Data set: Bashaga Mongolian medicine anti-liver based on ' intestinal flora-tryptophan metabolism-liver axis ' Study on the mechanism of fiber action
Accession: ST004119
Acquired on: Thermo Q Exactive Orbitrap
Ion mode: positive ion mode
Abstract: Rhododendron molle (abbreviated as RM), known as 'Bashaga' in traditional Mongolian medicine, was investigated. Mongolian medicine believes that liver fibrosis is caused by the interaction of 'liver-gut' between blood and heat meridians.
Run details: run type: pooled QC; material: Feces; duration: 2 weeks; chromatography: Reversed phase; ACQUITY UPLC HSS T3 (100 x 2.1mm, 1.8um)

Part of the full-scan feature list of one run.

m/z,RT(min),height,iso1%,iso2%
797.078,11.78,2.0e5,-,-
454.342,11.82,2.2e6,32,-
469.329,11.82,2.2e6,36,-
413.342,11.82,1.1e6,-,-
414.348,11.82,9.2e5,-,-
641.476,11.82,8.3e5,47,-
619.492,11.82,6.1e5,55,-
587.467,11.82,5.7e5,52,-
429.337,11.82,5.0e5,-,-
151.076,11.82,4.2e5,-,-
601.363,11.82,2.6e5,-,-
498.364,11.82,2.1e5,-,-
748.445,11.82,1.9e5,-,-
685.499,11.82,1.9e5,-,-
360.729,11.82,1.6e5,-,-
600.416,11.85,1.0e6,35,-
110.522,11.85,7.6e5,-,-
545.324,11.85,5.5e5,-,-
189.164,11.85,4.5e5,-,-
781.528,11.85,3.2e5,-,-
399.326,11.89,9.4e5,-,-
556.530,11.89,1.9e5,-,-
411.326,11.92,2.0e6,-,-
393.352,11.92,1.1e6,-,-
611.185,11.92,7.3e5,-,-
248.149,11.92,2.9e5,-,-
833.479,11.92,2.5e5,-,-
853.882,11.92,2.3e5,-,-
693.330,11.92,1.8e5,-,-
401.342,11.96,1.7e6,31,-
312.326,11.96,1.6e6,-,-
419.352,11.96,1.2e6,34,-
423.324,11.96,7.9e5,-,-
555.405,11.96,6.1e5,-,-
556.407,11.96,5.1e5,-,-
612.182,11.96,5.1e5,39,-
424.327,11.96,4.6e5,-,-
383.331,11.96,4.5e5,-,-
177.164,11.96,4.1e5,-,-
529.342,11.96,4.0e5,-,-
397.383,11.96,3.3e5,-,-
369.327,11.96,3.1e5,-,-
145.986,11.96,3.0e5,-,-
611.428,11.96,2.2e5,-,-
595.433,11.96,2.2e5,-,-
498.327,11.96,1.9e5,-,-
647.486,11.99,8.2e5,46,-
431.352,11.99,8.1e5,-,-
417.337,11.99,5.1e5,-,-
689.401,11.99,4.7e5,-,-
671.485,11.99,3.4e5,-,-
670.364,11.99,2.5e5,-,-
774.411,11.99,2.2e5,-,-
298.311,12.03,2.1e6,-,-
610.184,12.03,1.3e6,-,-
209.154,12.03,9.4e5,20,-
423.362,12.03,9.0e5,-,-
424.364,12.03,4.4e5,-,-
498.270,12.03,3.4e5,-,-
174.128,12.03,3.3e5,-,-
200.207,12.03,2.5e5,-,-
443.808,12.03,2.3e5,-,-
187.127,12.03,2.2e5,-,-
130.533,12.03,1.9e5,-,-
856.362,12.03,1.8e5,-,-
130.143,12.03,1.7e5,-,-
132.035,12.07,1.0e6,-,-
185.008,12.07,3.6e5,-,-
612.468,12.07,3.4e5,-,-
514.323,12.07,3.0e5,-,-
359.168,12.07,2.7e5,-,-
200.266,12.07,2.6e5,-,-
245.231,12.07,2.5e5,-,-
410.311,12.07,2.3e5,-,-
717.396,12.07,2.1e5,-,-
906.258,12.07,2.1e5,-,-
457.350,12.07,2.0e5,-,-
119.126,12.07,1.9e5,-,-
658.474,12.07,1.8e5,-,-
218.139,12.07,1.7e5,-,-
663.284,12.07,1.7e5,-,-
855.121,12.10,4.4e5,-,-
412.233,12.10,3.8e5,-,-
640.458,12.10,3.6e5,-,-
855.372,12.10,3.6e5,-,-
199.181,12.10,3.5e5,-,-
470.277,12.10,3.2e5,-,-
570.421,12.10,3.1e5,-,-
842.351,12.10,2.2e5,-,-
200.315,12.10,2.0e5,-,-
331.268,12.10,1.9e5,-,-
112.051,12.14,1.8e6,-,-
645.412,12.14,1.4e6,38,-
130.154,12.14,1.0e6,-,-
605.422,12.14,9.0e5,-,-
397.347,12.14,7.2e5,-,-
125.084,12.14,6.5e5,-,-
636.520,12.14,4.3e5,-,-
603.365,12.14,4.2e5,-,-
631.358,12.14,3.9e5,-,-
658.401,12.14,3.7e5,-,-
417.244,12.14,3.2e5,-,-
122.072,12.14,3.1e5,-,-
200.270,12.14,2.7e5,-,-
519.278,12.14,2.6e5,-,-
612.323,12.14,2.5e5,-,-
856.860,12.14,2.5e5,-,-
274.238,12.14,2.4e5,-,-
445.835,12.14,2.3e5,-,-
936.662,12.14,2.2e5,-,-
463.467,12.14,2.2e5,-,-
572.364,12.14,2.1e5,-,-
617.278,12.14,2.0e5,-,-
589.428,12.14,2.0e5,-,-
202.238,12.14,1.5e5,-,-
447.287,12.17,2.4e6,-,-
425.305,12.17,1.9e6,31,-
442.301,12.17,4.3e5,-,-
133.033,12.17,4.2e5,-,-
100.957,12.17,2.6e5,-,-
288.217,12.17,2.4e5,-,-
235.170,12.17,2.2e5,-,-
432.266,12.17,2.0e5,-,-
403.194,12.17,1.8e5,-,-
198.017,12.17,1.7e5,-,-
579.460,12.21,1.1e6,-,-
165.991,12.21,6.0e5,-,-
228.008,12.21,5.5e5,-,-
142.984,12.21,4.8e5,-,-
244.998,12.21,4.7e5,-,-
182.022,12.21,4.3e5,-,-
142.991,12.21,4.2e5,-,-
182.018,12.21,4.1e5,-,-
145.981,12.21,4.1e5,-,-
941.618,12.21,3.7e5,-,-
270.331,12.21,2.4e5,-,-
132.032,12.21,2.1e5,-,-
628.194,12.24,1.4e6,-,-
112.520,12.24,1.1e6,-,-
133.530,12.24,6.4e5,-,-
188.979,12.24,4.6e5,-,-
243.120,12.24,4.1e5,-,-
108.518,12.24,3.4e5,-,-
601.421,12.24,3.2e5,-,-
167.986,12.24,2.7e5,-,-
153.011,12.24,2.3e5,-,-
202.979,12.24,2.1e5,-,-
137.025,12.24,2.0e5,-,-
413.342,12.28,7.7e5,-,-
532.855,12.28,2.9e5,-,-
216.233,12.28,2.8e5,-,-
113.519,12.28,2.7e5,-,-
111.017,12.28,2.5e5,-,-
173.086,12.28,2.3e5,-,-
403.358,12.32,1.3e6,-,-
130.154,12.32,1.1e6,-,-
425.340,12.32,1.1e6,-,-
447.877,12.32,4.6e5,-,-
440.228,12.32,4.1e5,-,-
414.345,12.32,3.6e5,-,-
340.357,12.32,3.3e5,-,-
243.084,12.32,2.8e5,-,-
355.246,12.32,2.1e5,-,-
358.295,12.32,2.0e5,-,-
385.347,12.35,2.3e6,29,-
439.319,12.35,1.9e6,-,-
263.237,12.35,1.5e6,-,-
366.264,12.35,1.1e6,-,-
417.337,12.35,1.0e6,-,-
329.157,12.35,8.1e5,-,-
148.994,12.35,7.4e5,-,-
330.264,12.35,7.3e5,-,-
190.958,12.35,7.3e5,-,-
110.522,12.35,6.3e5,-,-
412.270,12.35,4.5e5,-,-
245.226,12.35,3.8e5,-,-
431.189,12.35,3.6e5,-,-
162.113,12.35,3.5e5,-,-
309.242,12.35,3.3e5,-,-
330.301,12.35,2.4e5,-,-
200.312,12.35,2.2e5,-,-
302.233,12.35,2.0e5,-,-
158.154,12.35,2.0e5,-,-
144.138,12.35,2.0e5,-,-
130.170,12.35,1.7e5,-,-
132.102,12.35,1.4e5,-,-
299.147,12.35,1.4e5,-,-
747.442,12.39,4.2e5,-,-
399.326,12.39,4.0e5,-,-
774.252,12.39,3.8e5,-,-
775.253,12.39,3.3e5,40,-
486.431,12.39,3.1e5,-,-
174.128,12.39,3.0e5,-,-
158.097,12.39,2.7e5,-,-
534.297,12.39,2.2e5,-,-
103.095,12.39,2.0e5,-,-
401.342,12.42,1.5e6,-,-
628.551,12.42,7.2e5,-,-
387.199,12.42,3.4e5,-,-
445.835,12.42,2.7e5,-,-
173.209,12.42,2.5e5,-,-
341.230,12.42,2.5e5,-,-
294.251,12.42,2.1e5,-,-
389.215,12.42,1.8e5,-,-
589.483,12.46,2.0e6,42,-
553.390,12.46,1.9e6,24,-
192.945,12.46,1.2e6,-,-
411.326,12.46,1.0e6,-,-
312.326,12.46,1.0e6,-,-
277.922,12.46,9.9e5,-,-
271.115,12.46,9.7e5,-,-
485.360,12.46,7.5e5,-,-
531.408,12.46,7.1e5,-,-
462.463,12.46,6.8e5,-,-
443.352,12.46,6.1e5,-,-
112.518,12.46,5.8e5,-,-
625.444,12.46,5.2e5,62,-
325.937,12.46,3.8e5,-,-
623.465,12.46,3.7e5,-,-
624.519,12.46,3.5e5,-,-
248.149,12.46,3.0e5,-,-
103.956,12.46,2.7e5,-,-
461.236,12.46,2.5e5,-,-
577.320,12.46,2.4e5,-,-
385.292,12.46,2.4e5,-,-
476.255,12.46,2.3e5,-,-
638.535,12.46,2.0e5,-,-
284.911,12.49,1.8e6,69,-
203.971,12.49,1.6e6,-,-
627.461,12.49,1.6e6,-,-
209.013,12.49,1.6e6,-,-
377.321,12.49,1.5e6,28,-
583.415,12.49,1.4e6,-,-
243.003,12.49,1.1e6,-,-
423.326,12.49,1.0e6,-,-
625.480,12.49,9.9e5,-,-
362.900,12.49,9.8e5,-,-
617.476,12.49,7.1e5,60,-
286.906,12.49,6.6e5,-,-
597.450,12.49,6.2e5,55,-
599.409,12.49,6.0e5,-,-
424.328,12.49,5.1e5,-,-
336.238,12.49,4.7e5,-,-
620.525,12.49,4.7e5,-,-
133.033,12.49,4.5e5,-,-
172.170,12.49,4.3e5,-,-
593.476,12.49,3.4e5,-,-
301.126,12.49,3.4e5,-,-
675.319,12.49,3.1e5,-,-
205.969,12.49,3.0e5,-,-
371.241,12.49,3.0e5,-,-
143.959,12.49,3.0e5,-,-
721.325,12.49,2.9e5,-,-
617.278,12.49,2.8e5,-,-
112.517,12.49,2.7e5,-,-
126.066,12.49,2.7e5,-,-
211.010,12.49,2.5e5,-,-
571.472,12.49,2.3e5,-,-
779.367,12.49,2.3e5,-,-
112.024,12.49,1.5e5,-,-
673.529,12.49,1.4e5,-,-
356.353,12.53,9.0e5,-,-
659.486,12.53,6.5e5,-,-
629.418,12.53,4.5e5,-,-
381.315,12.53,3.7e5,-,-
145.981,12.53,3.2e5,-,-
115.965,12.53,2.9e5,-,-
570.546,12.53,2.8e5,-,-
140.985,12.53,2.4e5,-,-
652.550,12.53,2.3e5,-,-
179.064,12.53,1.6e5,-,-
310.311,12.56,2.1e6,-,-
121.024,12.56,7.3e5,-,-
461.363,12.56,2.7e5,-,-
441.373,12.56,2.7e5,-,-
592.528,12.56,1.9e5,-,-
321.279,12.60,8.3e5,-,-
685.494,12.60,4.4e5,45,-
331.207,12.60,2.4e5,-,-
146.154,12.60,2.0e5,-,-
432.267,12.60,1.7e5,-,-
142.984,12.63,3.2e5,-,-
165.114,12.63,2.6e5,-,-
255.211,12.63,2.2e5,-,-
130.155,12.67,1.0e6,-,-
402.349,12.67,9.2e5,31,-
447.287,12.67,3.5e5,-,-
403.246,12.67,3.4e5,-,-
615.496,12.67,2.8e5,-,-
446.265,12.67,2.4e5,-,-
388.223,12.67,1.7e5,-,-
397.347,12.71,2.4e6,33,-
371.316,12.71,1.4e6,-,-
439.319,12.71,6.0e5,18,-
110.072,12.71,3.3e5,-,-
101.035,12.71,3.0e5,-,-
417.245,12.71,2.4e5,-,-
690.404,12.71,2.1e5,-,-
709.515,12.71,1.8e5,-,-
147.931,12.71,1.7e5,-,-
112.051,12.74,1.3e6,-,-
685.435,12.74,4.9e5,48,-
138.066,12.74,2.5e5,-,-
167.093,12.74,2.4e5,-,-
279.159,12.74,2.1e5,-,-
792.605,12.78,6.5e5,-,-
542.515,12.78,5.7e5,-,-
534.489,12.78,4.2e5,-,-
841.849,12.78,3.7e5,-,-
664.457,12.78,3.5e5,-,-
186.222,12.78,2.7e5,-,-
564.497,12.78,2.6e5,-,-
443.299,12.78,2.0e5,-,-
603.364,12.78,1.8e5,-,-
367.336,12.81,1.9e6,20,-
585.270,12.81,1.8e6,-,-
411.362,12.81,6.9e5,34,-
381.315,12.81,5.9e5,-,-
301.163,12.81,3.1e5,-,-
326.378,12.81,2.3e5,-,-
583.415,12.88,1.0e6,-,-
612.417,12.88,7.8e5,-,-
613.423,12.88,7.0e5,-,-
260.932,12.88,3.8e5,-,-
413.342,12.88,3.6e5,-,-
606.479,12.92,2.7e5,-,-
